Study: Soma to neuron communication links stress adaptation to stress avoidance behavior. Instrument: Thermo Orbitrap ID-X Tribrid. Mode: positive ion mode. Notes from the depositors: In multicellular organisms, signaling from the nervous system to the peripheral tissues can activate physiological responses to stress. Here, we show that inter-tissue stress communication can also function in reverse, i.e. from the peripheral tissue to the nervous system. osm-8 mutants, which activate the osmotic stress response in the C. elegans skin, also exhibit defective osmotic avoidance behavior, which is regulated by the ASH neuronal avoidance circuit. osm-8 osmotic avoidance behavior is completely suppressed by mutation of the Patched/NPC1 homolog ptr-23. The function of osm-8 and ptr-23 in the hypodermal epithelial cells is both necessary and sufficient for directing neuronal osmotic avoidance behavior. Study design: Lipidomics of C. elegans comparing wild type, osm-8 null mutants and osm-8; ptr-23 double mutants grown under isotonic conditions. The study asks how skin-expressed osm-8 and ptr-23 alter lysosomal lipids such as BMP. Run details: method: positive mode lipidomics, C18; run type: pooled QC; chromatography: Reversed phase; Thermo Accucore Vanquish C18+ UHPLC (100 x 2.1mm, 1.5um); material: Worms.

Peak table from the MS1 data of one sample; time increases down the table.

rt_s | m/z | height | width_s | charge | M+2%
1205 | 1012.8315 | 5.4e5 | 8 | - | -
1205 | 446.3111 | 4.3e5 | 75 | 1 | -
1205 | 983.7815 | 3.9e5 | 5 | - | -
1205 | 946.7700 | 3.6e5 | 6 | - | -
1205 | 896.7580 | 3.1e5 | 14 | - | -
1205 | 975.8194 | 2.8e5 | 12 | - | -
1205 | 490.3373 | 2.6e5 | 59 | - | -
1205 | 463.3094 | 1.5e5 | 35 | - | -
1207 | 718.6705 | 1.6e6 | 12 | 1 | -
1207 | 968.7700 | 1.4e6 | 11 | 1 | -
1207 | 726.6605 | 6.5e5 | 6 | 1 | -
1207 | 909.6938 | 4.0e5 | 11 | 1 | -
1207 | 996.8006 | 2.7e5 | 9 | - | -
1207 | 747.7058 | 2.6e5 | 6 | - | -
1207 | 897.6945 | 2.3e5 | 8 | - | -
1207 | 871.6779 | 2.1e5 | 14 | 1 | -
1207 | 432.3318 | 2.1e5 | 88 | - | -
1207 | 386.2537 | 1.8e5 | 234 | - | -
1207 | 280.1623 | 1.6e5 | 102 | - | -
1209 | 719.7022 | 1.4e6 | 6 | - | -
1209 | 654.6395 | 1.1e6 | 5 | 1 | -
1209 | 666.6395 | 8.5e5 | 6 | - | -
1209 | 781.7114 | 7.7e5 | 9 | - | -
1209 | 822.7545 | 7.5e5 | 9 | 1 | -
1209 | 637.6128 | 6.8e5 | 5 | - | -
1209 | 724.7175 | 6.6e5 | 6 | - | -
1209 | 788.7489 | 5.9e5 | 6 | - | -
1209 | 737.7215 | 2.8e5 | 18 | - | -
1209 | 954.8111 | 1.9e5 | 23 | - | -
1210 | 920.8267 | 9.9e5 | 8 | 1 | -
1210 | 994.8192 | 7.7e5 | 6 | 1 | -
1210 | 894.8106 | 5.5e5 | 8 | 1 | -
1210 | 925.8044 | 4.8e5 | 11 | - | -
1210 | 988.8322 | 4.5e5 | 12 | 1 | -
1210 | 948.8573 | 3.6e5 | 20 | 1 | -
1210 | 935.7097 | 3.2e5 | 9 | 1 | -
1210 | 899.7894 | 3.2e5 | 14 | - | -
1210 | 859.6780 | 2.9e5 | 9 | 1 | -
1210 | 1095.9391 | 2.6e5 | 6 | - | -
1210 | 833.6625 | 2.0e5 | 14 | 1 | -
1210 | 284.2947 | 1.6e5 | 146 | - | -
1212 | 788.7851 | 1.5e6 | 5 | 1 | -
1212 | 732.7228 | 1.4e6 | 6 | - | -
1212 | 930.8111 | 7.9e5 | 9 | 1 | -
1212 | 884.7582 | 5.0e5 | 9 | - | -
1212 | 1000.8311 | 3.9e5 | 11 | 1 | -
1212 | 948.7900 | 3.8e5 | 17 | - | -
1212 | 958.8423 | 3.1e5 | 14 | 1 | -
1212 | 974.8732 | 3.0e5 | 38 | - | -
1212 | 858.7449 | 3.0e5 | 12 | - | -
1212 | 923.7093 | 2.8e5 | 8 | - | -
1212 | 963.8197 | 2.0e5 | 18 | - | -
1212 | 1000.8890 | 1.9e5 | 9 | - | -
1213 | 795.6468 | 9.1e5 | 8 | 1 | -
1213 | 1012.8300 | 5.0e5 | 8 | - | -
1213 | 922.7726 | 3.2e5 | 11 | - | -
1213 | 730.7071 | 2.9e5 | 8 | - | -
1213 | 912.7655 | 2.3e5 | 9 | - | -
1213 | 420.2954 | 2.2e5 | 43 | - | -
1213 | 492.3164 | 2.0e5 | 56 | - | -
1215 | 996.8335 | 7.8e5 | 8 | 1 | -
1215 | 1014.8474 | 4.1e5 | 14 | 1 | -
1215 | 1020.8347 | 2.5e5 | 12 | - | -
1215 | 821.6630 | 2.2e5 | 12 | 1 | -
1215 | 414.2848 | 1.5e5 | 55 | - | -
1216 | 972.8007 | 1.2e6 | 9 | 1 | -
1216 | 406.2797 | 3.7e5 | 69 | - | -
1216 | 745.6895 | 2.2e5 | 8 | - | -
1216 | 983.8215 | 1.9e5 | 6 | - | -
1216 | 975.8773 | 1.6e5 | 44 | - | -
1218 | 970.7856 | 1.1e6 | 9 | - | -
1218 | 783.6465 | 6.3e5 | 8 | 1 | -
1218 | 872.7598 | 5.7e5 | 9 | - | -
1218 | 685.6098 | 4.9e5 | 8 | 1 | -
1218 | 776.7489 | 4.3e5 | 14 | 1 | -
1218 | 722.6847 | 4.3e5 | 6 | - | -
1218 | 947.8453 | 4.0e5 | 9 | - | -
1218 | 736.7542 | 3.9e5 | 12 | 1 | -
1218 | 734.7017 | 3.5e5 | 6 | - | -
1218 | 666.6756 | 3.4e5 | 6 | - | -
1218 | 847.6777 | 3.2e5 | 9 | 1 | -
1218 | 988.8883 | 1.7e5 | 32 | 1 | -
1219 | 913.8041 | 7.7e5 | 11 | - | -
1219 | 808.7290 | 7.2e5 | 8 | - | -
1219 | 910.7758 | 7.0e5 | 12 | - | -
1219 | 951.8202 | 6.4e5 | 12 | - | -
1219 | 809.6625 | 5.7e5 | 8 | - | -
1219 | 885.6937 | 4.5e5 | 14 | 1 | -
1219 | 927.7838 | 2.0e5 | 8 | - | -
1219 | 436.2903 | 1.7e5 | 82 | - | -
1221 | 984.8007 | 1.3e6 | 6 | 1 | 44
1221 | 901.8045 | 9.8e5 | 15 | - | -
1221 | 835.6779 | 3.6e5 | 8 | - | -
1221 | 984.8341 | 3.1e5 | 12 | - | -
1222 | 976.8320 | 1.2e6 | 8 | 1 | -
1222 | 911.7090 | 6.3e5 | 5 | 1 | -
1222 | 1010.8494 | 5.4e5 | 8 | - | -
1222 | 402.2848 | 3.1e5 | 66 | - | -
1222 | 1027.8504 | 3.0e5 | 6 | - | -
1222 | 756.6978 | 2.8e5 | 6 | - | -
1222 | 942.8112 | 2.8e5 | 23 | - | -
1222 | 520.3477 | 2.4e5 | 38 | - | -
1224 | 837.7731 | 8.6e5 | 9 | - | -
1224 | 1469.3433 | 5.7e5 | 6 | - | -
1224 | 934.8413 | 5.3e5 | 9 | 1 | 22
1224 | 1443.3270 | 4.1e5 | 6 | - | -
1224 | 797.6627 | 3.6e5 | 11 | - | -
1224 | 962.8725 | 2.5e5 | 9 | 1 | -
1224 | 460.3267 | 2.4e5 | 61 | - | -
1224 | 615.4869 | 1.8e5 | 60 | - | -
1224 | 1111.9707 | 1.8e5 | 6 | 1 | -
1224 | 852.7645 | 1.6e5 | 9 | - | -
1225 | 720.7216 | 1.6e6 | 6 | 1 | -
1225 | 668.6553 | 1.3e6 | 8 | - | -
1225 | 1083.9402 | 8.5e5 | 6 | 1 | -
1225 | 1097.9554 | 7.1e5 | 6 | 1 | -
1225 | 718.7073 | 6.4e5 | 6 | 1 | -
1225 | 873.6941 | 5.0e5 | 6 | 1 | -
1225 | 861.6939 | 1.9e5 | 14 | 1 | -
1225 | 734.7210 | 1.9e5 | 6 | - | -
1225 | 474.3059 | 1.8e5 | 40 | - | -
1227 | 939.8198 | 1.5e6 | 9 | - | -
1227 | 748.7174 | 1.5e6 | 6 | 1 | -
1227 | 675.6645 | 1.4e6 | 6 | 1 | -
1227 | 804.7788 | 1.3e6 | 6 | 1 | -
1227 | 990.8481 | 1.3e6 | 11 | 1 | -
1227 | 961.8022 | 1.1e6 | 9 | - | -
1227 | 1004.8629 | 9.6e5 | 8 | 1 | -
1227 | 738.7334 | 8.3e5 | 5 | - | -
1227 | 886.7805 | 6.2e5 | 29 | - | -
1227 | 1002.8475 | 3.9e5 | 6 | 1 | -
1227 | 925.7249 | 3.8e5 | 6 | - | -
1227 | 393.2908 | 2.0e5 | 201 | - | -
1227 | 534.3635 | 2.0e5 | 43 | - | -
1228 | 927.8197 | 1.2e6 | 17 | - | -
1228 | 746.7019 | 4.5e5 | 6 | - | -
1228 | 390.2849 | 2.8e5 | 61 | - | -
1228 | 571.4608 | 2.4e5 | 321 | - | -
1228 | 476.3216 | 2.2e5 | 101 | - | -
1228 | 672.5255 | 2.0e5 | 396 | - | -
1228 | 502.3164 | 1.8e5 | 11 | - | -
1228 | 536.3427 | 1.7e5 | 52 | - | -
1228 | 404.3004 | 1.6e5 | 70 | - | -
1230 | 998.8496 | 1.2e6 | 6 | 1 | -
1230 | 974.8168 | 1.0e6 | 6 | 1 | -
1230 | 986.8170 | 7.0e5 | 8 | 1 | -
1230 | 810.7451 | 6.3e5 | 6 | - | -
1230 | 1085.9536 | 6.0e5 | 8 | 1 | -
1230 | 1016.8638 | 5.9e5 | 9 | 1 | -
1230 | 1099.9707 | 5.8e5 | 6 | 1 | -
1230 | 825.7730 | 4.2e5 | 8 | - | -
1230 | 556.4417 | 4.1e5 | 72 | - | -
1230 | 1028.8640 | 3.3e5 | 8 | - | -
1230 | 434.3110 | 3.0e5 | 67 | - | -
1230 | 1030.8791 | 2.9e5 | 9 | - | -
1230 | 1002.9050 | 2.0e5 | 14 | - | -
1230 | 688.5203 | 1.9e5 | 54 | - | -
1230 | 488.3580 | 1.7e5 | 66 | - | -
1230 | 532.3477 | 1.6e5 | 40 | - | -
1230 | 976.8873 | 1.6e5 | 17 | 1 | -
1230 | 863.7517 | 1.5e5 | 14 | - | -
1230 | 766.5804 | 1.5e5 | 15 | - | -
1230 | 530.3686 | 1.4e5 | 35 | - | -
1231 | 734.7384 | 1.5e6 | 6 | 1 | -
1231 | 752.7488 | 8.9e5 | 8 | 1 | -
1231 | 932.8261 | 6.8e5 | 9 | - | -
1231 | 732.7225 | 6.0e5 | 5 | 1 | -
1231 | 887.7090 | 4.7e5 | 8 | 1 | -
1231 | 548.3791 | 1.7e5 | 61 | - | -
1231 | 680.4798 | 1.7e5 | 12 | - | -
1231 | 508.3479 | 1.5e5 | 59 | - | -
1233 | 682.6706 | 8.5e5 | 6 | 1 | -
1233 | 823.6787 | 7.9e5 | 6 | 1 | -
1233 | 584.4731 | 3.3e5 | 78 | - | -
1233 | 460.2904 | 2.8e5 | 15 | - | -
1233 | 394.2796 | 2.5e5 | 23 | - | -
1233 | 448.3267 | 1.8e5 | 56 | - | -
1233 | 891.7837 | 1.5e5 | 9 | - | -
1233 | 439.3820 | 1.5e5 | 20 | - | -
1235 | 849.6940 | 3.8e5 | 11 | 1 | -
1235 | 452.3943 | 3.3e5 | 57 | - | -
1235 | 464.3216 | 2.5e5 | 78 | - | -
1235 | 400.2692 | 2.0e5 | 200 | - | -
1235 | 562.3584 | 1.4e5 | 9 | - | -
1236 | 838.7852 | 1.5e6 | 6 | 1 | -
1236 | 913.7242 | 4.5e5 | 8 | 1 | -
1236 | 667.6428 | 2.2e5 | 11 | - | -
1236 | 920.8257 | 2.0e5 | 14 | - | -
1236 | 458.3110 | 1.8e5 | 76 | - | -
1236 | 659.5130 | 1.7e5 | 52 | - | -
1236 | 518.3685 | 1.6e5 | 23 | - | -
1238 | 811.6789 | 5.4e5 | 8 | 1 | -
1238 | 837.6929 | 4.1e5 | 15 | - | -
1239 | 734.7017 | 1.3e6 | 6 | - | -
1239 | 1018.8788 | 7.8e5 | 9 | 1 | -
1239 | 749.7153 | 6.9e5 | 9 | - | -
1239 | 1005.8661 | 6.4e5 | 8 | - | -
1239 | 863.7096 | 3.8e5 | 11 | 1 | -
1239 | 494.4112 | 2.3e5 | 15 | - | -
1239 | 518.3323 | 2.1e5 | 47 | - | -
1239 | 488.3217 | 2.0e5 | 151 | - | -
1239 | 516.3526 | 2.0e5 | 40 | - | -
1241 | 927.7396 | 1.8e5 | 9 | - | -
1242 | 824.7590 | 8.6e5 | 6 | - | -
1242 | 680.6547 | 8.5e5 | 8 | - | -
1242 | 825.6944 | 5.4e5 | 9 | - | -
1242 | 976.8309 | 4.1e5 | 18 | 1 | -
1242 | 889.7232 | 2.3e5 | 12 | 1 | -
1242 | 483.4083 | 2.1e5 | 51 | - | -
1242 | 601.4714 | 1.5e5 | 14 | - | -
1244 | 748.7177 | 7.7e5 | 6 | - | -
1244 | 851.7089 | 6.7e5 | 11 | 1 | -
1245 | 790.8005 | 1.3e6 | 6 | 1 | -
1245 | 720.7227 | 1.1e6 | 8 | - | -
1245 | 804.8163 | 9.9e5 | 8 | - | -
1245 | 766.7640 | 7.4e5 | 8 | - | -
1247 | 813.6944 | 4.0e5 | 8 | - | -
1247 | 663.4528 | 2.2e5 | 9 | - | -
1248 | 424.3632 | 2.3e5 | 167 | - | -
1250 | 877.7251 | 3.3e5 | 6 | 1 | -
1250 | 383.3307 | 2.7e5 | 51 | - | -
1251 | 1020.8942 | 9.5e5 | 8 | 1 | -
1253 | 962.8162 | 1.6e6 | 8 | 1 | -
1253 | 839.7097 | 9.5e5 | 6 | 1 | -
1253 | 835.8098 | 5.0e5 | 6 | - | -
1253 | 549.4875 | 4.0e5 | 9 | - | -
1253 | 732.5478 | 1.7e5 | 58 | - | -
1256 | 881.8358 | 1.6e6 | 9 | 1 | -
1256 | 736.7177 | 1.3e6 | 8 | 1 | -
1256 | 895.8506 | 1.2e6 | 6 | - | -
1256 | 1008.8929 | 9.9e5 | 15 | 1 | -
1256 | 806.7959 | 7.7e5 | 6 | - | -
1256 | 853.7247 | 6.6e5 | 6 | - | -
1256 | 659.5135 | 1.8e5 | 9 | - | -
1257 | 848.8132 | 3.5e5 | 12 | - | -
1257 | 746.5625 | 2.2e5 | 46 | - | -
1259 | 865.7258 | 5.5e5 | 5 | 1 | -
1259 | 778.7646 | 4.9e5 | 6 | - | -
1259 | 575.5031 | 3.1e5 | 21 | - | -
1262 | 866.8029 | 1.1e6 | 9 | - | -
1262 | 879.7406 | 5.1e5 | 8 | - | -
1264 | 894.7607 | 3.0e5 | 11 | - | -
1264 | 589.5189 | 2.3e5 | 17 | - | -
1267 | 1010.9101 | 8.3e5 | 9 | 1 | -
1267 | 867.7405 | 4.2e5 | 9 | - | -
1267 | 896.8534 | 3.9e5 | 17 | - | -
1267 | 615.4871 | 2.0e5 | 130 | - | -
1267 | 577.5188 | 1.7e5 | 14 | - | -
1268 | 909.8646 | 9.4e5 | 15 | - | -
1268 | 966.8477 | 8.6e5 | 8 | - | -
1268 | 1024.9251 | 7.0e5 | 6 | 1 | -
1270 | 841.7953 | 1.6e5 | 8 | - | -
1273 | 952.8557 | 2.7e5 | 9 | - | -
1273 | 266.2437 | 2.3e5 | 31 | - | -
1273 | 603.5345 | 1.6e5 | 15 | 1 | -
1274 | 902.7573 | 6.5e5 | 9 | 1 | -
1274 | 907.7716 | 3.8e5 | 8 | 1 | -
1274 | 896.8049 | 3.5e5 | 8 | 1 | -
1276 | 1012.9261 | 1.7e6 | 8 | 1 | -
1276 | 910.8220 | 6.2e5 | 5 | 1 | -
1277 | 923.8829 | 9.3e5 | 8 | 1 | -
1277 | 967.8521 | 7.9e5 | 6 | - | -
1277 | 1026.9417 | 7.7e5 | 12 | 1 | -
1277 | 895.7715 | 5.1e5 | 8 | 1 | -
1277 | 884.8049 | 2.8e5 | 6 | - | -
1277 | 644.4942 | 2.8e5 | 315 | 1 | -
1277 | 922.7901 | 2.7e5 | 8 | - | -
1277 | 1038.9415 | 2.4e5 | 12 | 1 | -
1279 | 968.8638 | 1.0e6 | 12 | 1 | -
1279 | 937.8957 | 6.6e5 | 15 | 1 | -
1279 | 765.5774 | 3.4e5 | 78 | - | -
1280 | 872.8066 | 1.1e6 | 8 | 1 | -
1280 | 980.8605 | 7.1e5 | 8 | 1 | -
1280 | 909.7880 | 3.4e5 | 8 | 1 | -
1280 | 846.7900 | 2.8e5 | 8 | 1 | -
1280 | 702.5359 | 2.8e5 | 303 | 1 | -
1280 | 921.7868 | 2.5e5 | 8 | - | -
1280 | 924.8365 | 2.3e5 | 11 | 1 | -
1280 | 970.9135 | 1.7e5 | 11 | - | -
1282 | 886.8222 | 1.0e6 | 11 | 1 | -
1282 | 898.8218 | 7.0e5 | 9 | 1 | -
1282 | 980.8878 | 1.8e5 | 8 | 1 | -
1282 | 315.2312 | 1.8e5 | 29 | - | -
1284 | 848.8060 | 1.1e6 | 8 | 1 | -
1284 | 935.8028 | 4.7e5 | 6 | 1 | -
1284 | 912.8372 | 4.6e5 | 11 | 1 | -
1284 | 834.7903 | 3.6e5 | 12 | 1 | -
1284 | 541.4504 | 1.6e5 | 96 | - | -
1285 | 982.8783 | 7.8e5 | 12 | 1 | -
1285 | 1040.9569 | 5.3e5 | 6 | 1 | -
1285 | 926.8529 | 3.4e5 | 15 | - | -
1285 | 778.7640 | 1.7e5 | 5 | - | -
1285 | 716.5518 | 1.6e5 | 70 | - | -
1287 | 994.8796 | 5.0e5 | 8 | 1 | -
1287 | 952.9165 | 2.2e5 | 9 | - | -
1287 | 329.2468 | 1.8e5 | 35 | - | -
1288 | 860.8064 | 1.3e6 | 9 | 1 | -
1288 | 836.8061 | 8.7e5 | 6 | 1 | 17
1288 | 557.4453 | 1.6e5 | 91 | - | -
1290 | 900.8377 | 1.6e6 | 12 | 1 | -
1290 | 958.9147 | 1.0e6 | 9 | 1 | -
1290 | 882.8393 | 4.1e5 | 12 | - | -
1290 | 502.3162 | 2.4e5 | 35 | - | -
1290 | 984.9301 | 1.6e5 | 15 | - | -
1290 | 923.8015 | 1.5e5 | 11 | - | -
1290 | 924.8073 | 1.5e5 | 12 | - | -
1291 | 914.8529 | 1.5e6 | 8 | 1 | -
1291 | 850.8220 | 1.4e6 | 8 | 1 | -
1291 | 978.9331 | 1.3e6 | 14 | 1 | -
1291 | 972.9308 | 8.9e5 | 9 | 1 | -
1291 | 540.4468 | 3.6e5 | 306 | - | -
1291 | 1008.8932 | 2.7e5 | 8 | 1 | -
1291 | 927.8561 | 2.4e5 | 14 | - | -
1291 | 912.8059 | 2.0e5 | 11 | - | -
1291 | 1054.9738 | 1.8e5 | 11 | 1 | -
1293 | 1042.9730 | 1.1e6 | 9 | 1 | -
1293 | 928.8687 | 8.5e5 | 12 | 1 | -
1293 | 570.4574 | 6.7e5 | 401 | - | -
1293 | 764.5740 | 6.7e5 | 82 | - | -
1293 | 996.8948 | 5.9e5 | 8 | 1 | -
1293 | 438.3788 | 4.5e5 | 168 | - | -
1293 | 496.4206 | 3.9e5 | 306 | - | -
1293 | 512.4155 | 3.8e5 | 324 | - | -
1293 | 986.9466 | 3.7e5 | 12 | 1 | -
1293 | 751.5615 | 2.6e5 | 305 | - | -
1293 | 933.8998 | 2.3e5 | 11 | - | -
1293 | 940.8691 | 1.9e5 | 11 | 1 | -
1293 | 911.8040 | 1.8e5 | 5 | - | -
1293 | 932.8007 | 1.8e5 | 8 | - | -
1294 | 526.4312 | 6.9e5 | 340 | 1 | -
1294 | 614.4836 | 4.6e5 | 314 | - | -
1294 | 600.4680 | 3.8e5 | 305 | 1 | -
1294 | 468.3893 | 3.4e5 | 306 | 1 | -
1294 | 937.8192 | 3.0e5 | 8 | 1 | -
1294 | 628.4992 | 2.6e5 | 314 | - | -
1294 | 1010.9107 | 2.6e5 | 14 | 1 | -
1294 | 577.5553 | 2.4e5 | 6 | - | -
1296 | 895.8517 | 1.3e6 | 8 | 1 | -
1296 | 1022.9104 | 4.4e5 | 6 | 1 | -
1296 | 591.5708 | 2.4e5 | 6 | 1 | -
1296 | 280.1623 | 1.5e5 | 308 | - | -
1296 | 659.5134 | 1.5e5 | 152 | - | -
1297 | 951.8352 | 3.7e5 | 8 | 1 | -
1297 | 1056.9885 | 3.3e5 | 9 | 1 | -
1297 | 494.4115 | 2.1e5 | 39 | - | -
1297 | 688.5203 | 1.7e5 | 314 | - | -
1297 | 432.3318 | 1.6e5 | 266 | - | -
1299 | 998.9103 | 1.1e6 | 12 | 1 | -
1299 | 482.4050 | 6.3e5 | 400 | - | -
1299 | 460.3631 | 3.8e5 | 302 | 1 | -
1299 | 1036.9263 | 3.2e5 | 6 | 1 | -
1299 | 935.9166 | 2.4e5 | 8 | - | -
1300 | 1005.9584 | 9.8e5 | 18 | 1 | 9
1300 | 279.1590 | 7.5e5 | 301 | - | -
1300 | 944.8998 | 7.0e5 | 8 | 1 | -
1300 | 464.3732 | 4.8e5 | 289 | 1 | -
1300 | 942.8848 | 4.3e5 | 9 | 1 | -
1300 | 257.1681 | 3.0e5 | 301 | - | -
1300 | 1000.9621 | 2.1e5 | 6 | 1 | -
1300 | 957.9004 | 1.7e5 | 9 | - | -
1300 | 949.9319 | 1.7e5 | 14 | - | -
1302 | 879.8565 | 9.8e5 | 9 | 1 | 8
1302 | 1019.9743 | 6.1e5 | 12 | 1 | 11
1302 | 1012.9261 | 4.9e5 | 15 | 1 | -
1302 | 658.5098 | 3.9e5 | 395 | - | -
1302 | 256.2634 | 3.8e5 | 300 | - | -
1302 | 1024.9256 | 3.1e5 | 15 | 1 | -
1302 | 876.8014 | 2.9e5 | 32 | 1 | -
1302 | 284.2947 | 2.6e5 | 139 | - | -
1302 | 939.8349 | 2.1e5 | 6 | 1 | 34
1302 | 956.8989 | 1.5e5 | 17 | - | -
1303 | 930.8842 | 1.5e6 | 11 | 1 | -
1303 | 974.9458 | 8.5e5 | 12 | 1 | -
1303 | 965.8512 | 2.8e5 | 11 | 1 | -
1303 | 385.3464 | 2.7e5 | 324 | - | -
1303 | 1038.9400 | 2.2e5 | 11 | 1 | -
1303 | 289.2566 | 1.5e5 | 229 | - | -
1305 | 1044.9887 | 1.0e6 | 12 | 1 | -
1305 | 750.5580 | 5.2e5 | 303 | - | -
1305 | 988.9617 | 4.3e5 | 6 | 1 | -
1305 | 909.8242 | 2.1e5 | 6 | 1 | -
1305 | 1050.9419 | 1.9e5 | 15 | 1 | -
1305 | 924.8857 | 1.9e5 | 8 | - | -
1306 | 977.9292 | 1.2e6 | 20 | - | -
1306 | 1059.0044 | 5.9e5 | 8 | 1 | 28
1306 | 979.8662 | 2.9e5 | 8 | 1 | -
1306 | 834.8272 | 1.7e5 | 5 | - | -
1306 | 371.3155 | 1.4e5 | 300 | - | -
1308 | 892.8687 | 1.6e6 | 8 | 1 | 22
1308 | 920.8958 | 4.8e5 | 8 | 1 | 18
1308 | 1026.9419 | 2.9e5 | 17 | 1 | -
1308 | 1064.9572 | 1.8e5 | 6 | 1 | -
1308 | 963.9495 | 1.5e5 | 5 | - | -
1309 | 1014.9420 | 1.0e6 | 11 | 1 | -
1309 | 946.9144 | 3.1e5 | 11 | 1 | -
1311 | 1263.1869 | 8.4e5 | 6 | 1 | 49
1311 | 1040.9571 | 2.5e5 | 9 | 1 | -
1311 | 1048.0068 | 1.7e5 | 11 | 1 | -
1314 | 288.2532 | 7.5e5 | 298 | - | -
1314 | 993.8822 | 1.5e5 | 11 | 1 | -
